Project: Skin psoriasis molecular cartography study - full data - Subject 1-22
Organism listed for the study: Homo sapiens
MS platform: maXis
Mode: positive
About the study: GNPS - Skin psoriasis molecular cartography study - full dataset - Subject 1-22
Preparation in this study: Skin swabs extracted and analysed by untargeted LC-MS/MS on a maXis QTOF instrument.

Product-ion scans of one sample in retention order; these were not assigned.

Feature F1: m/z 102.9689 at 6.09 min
very strong [>50%]:
88.021 97.030

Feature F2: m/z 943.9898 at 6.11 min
very strong [>50%]:
943.988
strong [20-50%]:
140.067 173.078 321.181 346.889 358.063 407.179 477.223 482.877 523.166 681.348 835.071 920.622 941.952 942.427
medium [5-20%]:
305.102 386.175 521.367 669.738 819.069 826.694 830.688

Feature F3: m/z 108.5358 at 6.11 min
very strong [>50%]:
97.509 98.511 99.530
strong [20-50%]:
90.528

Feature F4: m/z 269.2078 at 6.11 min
very strong [>50%]:
269.210
strong [20-50%]:
193.926
medium [5-20%]:
98.985 133.061 135.115 179.036 235.126

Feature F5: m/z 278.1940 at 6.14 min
very strong [>50%]:
156.113 163.033 193.102 201.165 219.916 233.135 260.885

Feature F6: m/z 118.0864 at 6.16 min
very strong [>50%]:
118.085
medium [5-20%]:
108.063

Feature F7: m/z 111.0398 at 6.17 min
very strong [>50%]:
79.024 87.004 97.029 98.028 99.010 109.042

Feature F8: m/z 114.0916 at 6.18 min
very strong [>50%]:
114.092

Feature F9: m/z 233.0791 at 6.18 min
very strong [>50%]:
233.078
strong [20-50%]:
159.010 215.020 215.131 217.004 217.110
medium [5-20%]:
125.027

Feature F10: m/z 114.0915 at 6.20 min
very strong [>50%]:
114.092
medium [5-20%]:
84.731

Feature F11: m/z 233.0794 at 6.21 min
very strong [>50%]:
111.044 233.078
strong [20-50%]:
175.801 180.962 191.110 198.037
medium [5-20%]:
179.103

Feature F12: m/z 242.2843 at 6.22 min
very strong [>50%]:
242.287
medium [5-20%]:
90.973 127.150 167.068 167.092 177.010 200.000
weak [<5%]:
191.006 200.971

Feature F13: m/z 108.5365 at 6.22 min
very strong [>50%]:
82.948 106.037
strong [20-50%]:
77.897 98.014

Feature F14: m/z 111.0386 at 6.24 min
very strong [>50%]:
88.024
strong [20-50%]:
79.013 81.963 96.009 100.032 100.989 108.021

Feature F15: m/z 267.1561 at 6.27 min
very strong [>50%]:
143.116 151.145 245.165 255.100 267.159
strong [20-50%]:
82.943 113.098
medium [5-20%]:
232.921

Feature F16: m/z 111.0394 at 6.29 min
very strong [>50%]:
79.997 87.002 88.027 96.011
strong [20-50%]:
99.012

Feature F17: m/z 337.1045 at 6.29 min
very strong [>50%]:
337.109
strong [20-50%]:
247.083 260.054 260.930 268.857 278.897 289.964 292.903 306.963 317.157
medium [5-20%]:
255.211 319.274
weak [<5%]:
209.020

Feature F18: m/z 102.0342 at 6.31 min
very strong [>50%]:
79.018 88.022 97.027

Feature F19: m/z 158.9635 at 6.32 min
very strong [>50%]:
141.963

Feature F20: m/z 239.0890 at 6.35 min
very strong [>50%]:
90.979 239.085
strong [20-50%]:
178.088 222.898

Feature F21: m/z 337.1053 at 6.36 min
very strong [>50%]:
337.109
strong [20-50%]:
157.103 168.031 200.000 252.888 262.217 318.245
medium [5-20%]:
140.072 151.075 215.102 234.937 270.853 320.900 335.208

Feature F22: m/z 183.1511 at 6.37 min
very strong [>50%]:
97.967 101.073 141.958 165.092
strong [20-50%]:
114.956 125.029 131.972 156.137 159.969

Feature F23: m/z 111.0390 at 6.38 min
very strong [>50%]:
97.028
strong [20-50%]:
78.000 79.018 87.005 90.005 99.017 100.030
medium [5-20%]:
98.971

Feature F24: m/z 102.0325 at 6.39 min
very strong [>50%]:
88.022
strong [20-50%]:
79.027 91.032 97.031

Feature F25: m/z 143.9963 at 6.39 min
very strong [>50%]:
88.025 100.026 102.034 111.038 125.984
strong [20-50%]:
121.964

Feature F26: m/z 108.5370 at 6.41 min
very strong [>50%]:
87.001 96.011 98.014
strong [20-50%]:
99.068

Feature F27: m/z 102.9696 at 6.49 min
very strong [>50%]:
88.024 97.031 100.028
strong [20-50%]:
79.018

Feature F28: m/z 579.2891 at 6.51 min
very strong [>50%]:
298.719 301.144
strong [20-50%]:
174.953 195.989 202.982 217.145 233.021 244.978 259.930 292.927 326.914 375.118 473.167 548.012
medium [5-20%]:
233.067 410.236 440.052
weak [<5%]:
145.821

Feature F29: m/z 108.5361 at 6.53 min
very strong [>50%]:
98.512
strong [20-50%]:
87.013 96.007 98.018

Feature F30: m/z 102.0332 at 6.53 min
very strong [>50%]:
88.024
strong [20-50%]:
79.022 97.026

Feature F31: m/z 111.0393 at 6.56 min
very strong [>50%]:
79.017 87.004 88.023 99.017
strong [20-50%]:
97.027 100.039

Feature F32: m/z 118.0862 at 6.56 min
very strong [>50%]:
118.088

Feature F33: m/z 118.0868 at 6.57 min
very strong [>50%]:
118.086
medium [5-20%]:
74.944 84.963 105.517

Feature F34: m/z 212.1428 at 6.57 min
very strong [>50%]:
212.140
strong [20-50%]:
133.013 170.094
medium [5-20%]:
97.103 97.991 150.067 151.980 153.092 167.071 188.003 195.099

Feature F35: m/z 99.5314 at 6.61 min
very strong [>50%]:
99.533
strong [20-50%]:
87.005 91.030 91.503

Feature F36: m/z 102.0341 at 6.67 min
very strong [>50%]:
88.023 97.030

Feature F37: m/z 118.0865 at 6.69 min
very strong [>50%]:
118.085
medium [5-20%]:
100.637

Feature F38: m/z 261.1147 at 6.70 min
very strong [>50%]:
99.042 107.034 151.109 163.028 167.097 207.969 259.279
strong [20-50%]:
84.044

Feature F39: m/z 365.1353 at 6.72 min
very strong [>50%]:
145.016 177.110 248.958 258.991 277.137 278.957 305.189 310.018 319.157 324.256 346.863 347.248 359.242
medium [5-20%]:
76.103

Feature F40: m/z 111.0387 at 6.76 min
very strong [>50%]:
88.025 96.011 99.011 108.858 109.019

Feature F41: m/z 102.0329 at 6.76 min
very strong [>50%]:
88.022 97.028
strong [20-50%]:
79.015 100.033

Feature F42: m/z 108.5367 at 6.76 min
very strong [>50%]:
88.017 95.009 96.009 97.033
strong [20-50%]:
91.010 97.007 99.986

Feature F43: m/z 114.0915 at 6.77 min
very strong [>50%]:
114.091
medium [5-20%]:
111.516

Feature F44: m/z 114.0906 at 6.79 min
very strong [>50%]:
114.093
strong [20-50%]:
86.084 97.083

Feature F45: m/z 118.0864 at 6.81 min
very strong [>50%]:
118.087
strong [20-50%]:
116.000
medium [5-20%]:
79.232

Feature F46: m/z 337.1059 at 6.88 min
very strong [>50%]:
151.098 337.108
strong [20-50%]:
89.057 90.977 153.127 161.102 216.975
medium [5-20%]:
253.056 257.053 270.977 297.923 298.939 321.231 334.975

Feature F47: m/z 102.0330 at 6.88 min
very strong [>50%]:
79.018 84.987 88.023 97.028
medium [5-20%]:
78.058

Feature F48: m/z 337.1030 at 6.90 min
very strong [>50%]:
337.104
strong [20-50%]:
111.084 194.982 228.897 248.197 263.238 278.891 290.144 292.200 306.138 319.283 320.337 335.219

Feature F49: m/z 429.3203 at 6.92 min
very strong [>50%]:
429.314
strong [20-50%]:
97.103
medium [5-20%]:
114.092 151.109 213.928 214.883 228.954 233.082 246.936 299.063 326.874 385.164 409.194 410.337 423.918
weak [<5%]:
327.230

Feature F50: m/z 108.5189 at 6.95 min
very strong [>50%]:
96.015 98.016
strong [20-50%]:
87.002 90.949 95.994

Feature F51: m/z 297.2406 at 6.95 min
very strong [>50%]:
171.132 189.971 212.098 263.241 276.883
strong [20-50%]:
161.170 293.165
medium [5-20%]:
161.150

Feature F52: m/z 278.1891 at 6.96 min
very strong [>50%]:
278.193
strong [20-50%]:
80.947 117.069 128.017 140.065 163.099 169.948 178.075 193.050 193.102 203.084 204.097 206.033 210.886 218.130 220.902 232.924 233.142 243.044
medium [5-20%]:
149.019 204.117 267.110

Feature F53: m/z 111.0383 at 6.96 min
very strong [>50%]:
87.004 99.012
strong [20-50%]:
79.020 88.025 90.013 97.005 100.012 100.032

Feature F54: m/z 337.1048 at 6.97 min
very strong [>50%]:
337.107
strong [20-50%]:
133.089 177.870 215.038 219.138 255.814 264.879 316.913
weak [<5%]:
333.234

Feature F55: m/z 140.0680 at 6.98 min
very strong [>50%]:
140.070
strong [20-50%]:
120.015

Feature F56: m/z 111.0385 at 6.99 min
very strong [>50%]:
88.024 96.009 99.011 100.035
strong [20-50%]:
79.015 87.004 97.013 97.035 98.981 108.017 109.007

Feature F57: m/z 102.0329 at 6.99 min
very strong [>50%]:
88.023
strong [20-50%]:
79.017

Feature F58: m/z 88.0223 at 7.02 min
very strong [>50%]:
88.023

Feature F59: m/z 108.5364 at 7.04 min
very strong [>50%]:
87.000 98.012

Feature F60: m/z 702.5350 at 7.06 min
very strong [>50%]:
702.544
strong [20-50%]:
314.779 503.314 561.294 685.500
medium [5-20%]:
117.090 120.986 133.084 177.119 184.091 301.022 336.924 375.896 414.179 417.885 437.915 439.113 459.844 534.323 566.903 657.116 700.903
